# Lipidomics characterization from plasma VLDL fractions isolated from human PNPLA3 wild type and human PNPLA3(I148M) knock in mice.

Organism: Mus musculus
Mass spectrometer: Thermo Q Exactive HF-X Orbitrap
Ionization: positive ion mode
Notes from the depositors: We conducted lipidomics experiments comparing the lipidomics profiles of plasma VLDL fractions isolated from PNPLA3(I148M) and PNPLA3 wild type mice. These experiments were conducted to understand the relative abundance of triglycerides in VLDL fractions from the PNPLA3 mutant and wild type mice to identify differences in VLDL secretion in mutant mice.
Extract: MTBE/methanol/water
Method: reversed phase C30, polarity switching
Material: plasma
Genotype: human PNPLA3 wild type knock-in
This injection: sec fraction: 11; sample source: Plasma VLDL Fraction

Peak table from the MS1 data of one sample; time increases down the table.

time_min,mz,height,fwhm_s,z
10.22,256.0869,2.1e5,9,-
10.22,639.5827,2.0e5,34,-
10.22,280.0967,1.7e5,11,-
10.31,338.2175,1.4e5,110,-
10.34,528.4992,1.1e5,39,-
10.36,267.1931,1.2e5,127,-
10.39,535.5025,1.0e5,44,-
10.43,270.1559,1.1e5,35,-
10.45,321.2038,1.0e5,80,-
10.46,307.2490,1.1e5,204,-
10.51,245.1363,1.0e5,15,-
10.55,553.3904,2.6e5,7,-
10.56,531.4082,3.8e5,8,1
10.58,332.3311,1.0e5,10,-
10.59,215.1755,1.1e5,211,-
10.59,333.2398,1.1e5,158,-
10.61,517.2567,1.2e5,330,-
10.62,717.6142,1.2e5,109,-
10.62,271.1766,1.1e5,29,-
10.62,409.3720,9.9e4,8,-
10.67,327.2017,9.9e4,11,-
10.68,310.2352,1.4e5,273,-
10.68,222.1348,1.1e5,173,-
10.70,218.1082,1.1e5,7,-
10.71,684.6127,3.7e5,41,-
10.71,295.2492,1.1e5,50,-
10.74,705.5913,3.3e5,41,1
10.74,663.6406,1.4e5,39,-
10.74,240.1707,1.0e5,24,-
10.76,494.4765,2.6e5,217,-
10.77,874.5586,1.4e5,6,-
10.79,272.1855,1.1e5,27,-
10.80,242.0349,3.7e5,4,-
10.80,256.0868,2.4e5,4,-
10.83,339.1392,1.6e5,133,-
10.84,700.2350,1.2e5,9,1
10.86,295.2244,1.1e5,209,-
10.86,251.2231,1.0e5,39,-
10.87,343.2244,1.2e5,25,-
10.89,279.1064,1.3e5,160,-
10.90,536.1659,4.5e5,8,1
10.93,409.3717,1.1e5,18,-
10.93,235.1916,1.0e5,25,-
10.95,309.1305,1.1e5,76,-
10.96,266.1476,1.3e5,297,-
10.96,313.1620,1.1e5,253,-
10.96,746.6761,1.1e5,8,-
10.98,457.2774,1.8e5,195,-
10.98,210.1603,1.4e5,228,-
10.98,216.1457,1.3e5,132,-
11.01,700.2351,2.0e5,8,-
11.01,369.2979,1.5e5,216,-
11.01,277.2020,9.9e4,32,-
11.02,701.2360,1.5e5,7,-
11.02,335.2193,1.0e5,45,-
11.04,702.2345,1.3e5,4,-
11.04,496.3851,1.1e5,17,-
11.08,924.2712,3.3e5,7,1
11.08,240.1899,1.1e5,53,-
11.09,255.1450,1.2e5,347,-
11.09,671.6091,1.2e5,29,-
11.09,328.2846,1.2e5,51,-
11.09,295.2128,1.1e5,145,-
11.14,226.1379,1.0e5,12,-
11.18,756.5544,2.3e5,15,1
11.18,254.1693,9.9e4,33,-
11.20,296.2073,1.0e5,5,-
11.20,239.0802,1.0e5,50,-
11.21,227.1006,1.1e5,67,-
11.26,339.2140,1.3e5,165,-
11.27,249.1463,1.0e5,46,-
11.30,356.2852,1.0e5,44,-
11.32,806.5707,1.9e5,11,1
11.32,232.1545,1.6e5,400,-
11.34,319.0337,1.0e5,33,-
11.37,288.9219,2.2e5,324,-
11.40,224.1501,1.5e5,370,-
11.42,760.6669,1.4e5,59,-
11.48,338.2175,1.2e5,65,-
11.48,780.5539,1.1e5,9,-
11.54,540.5359,1.6e5,39,-
11.54,287.1828,1.0e5,58,-
11.55,679.6350,1.2e5,93,-
11.55,309.1673,1.0e5,38,-
11.55,311.1448,1.0e5,7,-
11.57,782.5703,2.2e5,11,1
11.57,673.5297,1.0e5,26,-
11.58,211.1441,1.1e5,82,-
11.63,432.2384,1.0e5,73,-
11.64,356.2852,1.0e5,33,-
11.70,346.3468,1.2e5,9,-
11.70,241.0697,1.1e5,105,-
11.71,508.5823,1.2e5,11,-
11.71,293.2088,1.1e5,248,-
11.73,309.2034,1.3e5,270,-
11.74,254.1610,1.4e5,355,-
11.74,429.3188,1.1e5,39,-
11.80,245.1721,1.7e5,226,-
11.83,717.6141,1.3e5,68,-
11.85,405.1256,1.4e5,196,-
11.86,337.1379,1.0e5,7,-
11.89,231.1350,1.2e5,237,-
11.89,245.1362,1.0e5,24,-
11.90,219.1450,2.0e5,242,-
11.92,211.1806,1.8e5,164,-
11.92,756.5541,1.8e5,11,1
11.92,252.1448,1.7e5,297,-
11.93,251.2231,1.4e5,33,-
11.93,283.1876,1.2e5,107,-
11.93,218.1081,1.1e5,30,-
11.93,263.1865,1.0e5,5,-
11.95,213.0983,1.8e5,158,-
11.95,758.5667,1.2e5,6,-
11.95,285.2981,1.0e5,15,-
11.96,665.6006,1.9e5,28,-
11.96,228.1457,1.3e5,320,-
11.96,224.9716,1.2e5,30,-
11.96,255.0750,1.2e5,179,-
11.96,264.1811,1.1e5,92,-
11.96,225.1606,1.1e5,12,-
11.96,333.2398,1.0e5,56,-
11.96,215.1755,1.0e5,12,-
11.98,249.1708,1.5e5,129,-
11.98,229.1047,1.2e5,109,-
11.98,320.0359,1.0e5,13,-
11.99,787.7101,1.7e5,19,-
11.99,847.6051,1.5e5,5,-
11.99,385.2927,1.3e5,156,-
11.99,210.1701,1.0e5,9,-
12.01,211.0927,1.1e5,112,-
12.02,220.9347,1.1e5,20,-
12.04,277.2021,1.1e5,10,-
12.04,345.0473,1.0e5,10,-
12.05,508.5819,3.6e5,7,-
12.05,305.0291,1.2e5,6,-
12.05,240.1706,1.1e5,64,-
12.05,689.5243,1.0e5,10,-
12.05,801.7289,1.0e5,16,-
12.07,663.6406,1.8e5,28,-
12.07,452.3583,1.4e5,224,-
12.07,732.6897,1.2e5,16,-
12.07,381.3405,1.2e5,124,-
12.07,224.9683,1.1e5,8,-
12.07,475.4629,1.0e5,8,-
12.08,231.1592,1.3e5,261,-
12.08,266.1386,1.2e5,44,-
12.09,455.3777,1.5e5,49,-
12.09,356.9094,1.3e5,180,-
12.09,776.6975,1.1e5,12,-
12.12,535.5025,1.5e5,64,-
12.14,758.6780,2.3e5,24,-
12.14,268.1762,1.6e5,181,-
12.14,344.0471,1.4e5,57,-
12.14,476.3069,1.2e5,249,-
12.14,295.2492,1.1e5,15,-
12.15,705.5906,4.2e5,20,1
12.15,769.6917,4.2e5,29,-
12.15,287.1466,1.5e5,264,-
12.15,496.3851,1.4e5,58,-
12.15,328.2847,1.1e5,8,-
12.15,386.3419,1.1e5,11,-
12.17,700.6365,3.1e5,25,-
12.17,800.7255,2.0e5,30,-
12.17,212.1587,1.9e5,164,-
12.17,221.1759,1.7e5,13,-
12.17,772.6952,1.5e5,24,-
12.17,384.3261,1.3e5,19,-
12.17,339.2139,1.3e5,52,-
12.17,855.7420,1.2e5,5,-
12.17,280.0968,1.1e5,6,-
12.17,321.2643,1.0e5,11,-
12.17,475.4626,1.0e5,5,-
12.18,755.5567,4.3e5,8,1
12.18,547.4001,2.3e5,6,-
12.18,754.7230,1.9e5,24,-
12.18,241.0696,1.7e5,8,-
12.18,270.1560,1.5e5,10,-
12.18,323.2190,1.5e5,164,-
12.18,331.2089,1.3e5,6,-
12.18,230.1752,1.3e5,79,-
12.20,360.3234,3.9e5,7,-
12.20,744.7017,3.6e5,19,-
12.20,828.5521,3.1e5,6,-
12.20,546.4885,2.7e5,8,-
12.20,344.1761,2.4e5,25,-
12.20,268.1023,2.3e5,11,-
12.20,265.2023,1.5e5,208,-
12.20,323.1455,1.4e5,66,-
12.20,309.1673,1.4e5,15,-
12.20,245.1359,1.4e5,11,-
12.20,782.5696,1.3e5,5,-
12.20,240.1084,1.2e5,11,-
12.20,281.1597,1.0e5,5,-
12.21,237.0959,4.5e5,9,-
12.21,251.1114,3.8e5,12,-
12.21,409.3129,3.2e5,13,2
12.21,223.1185,2.5e5,64,-
12.21,226.9515,2.2e5,93,-
12.21,647.6465,2.0e5,21,-
12.21,323.1826,1.9e5,21,-
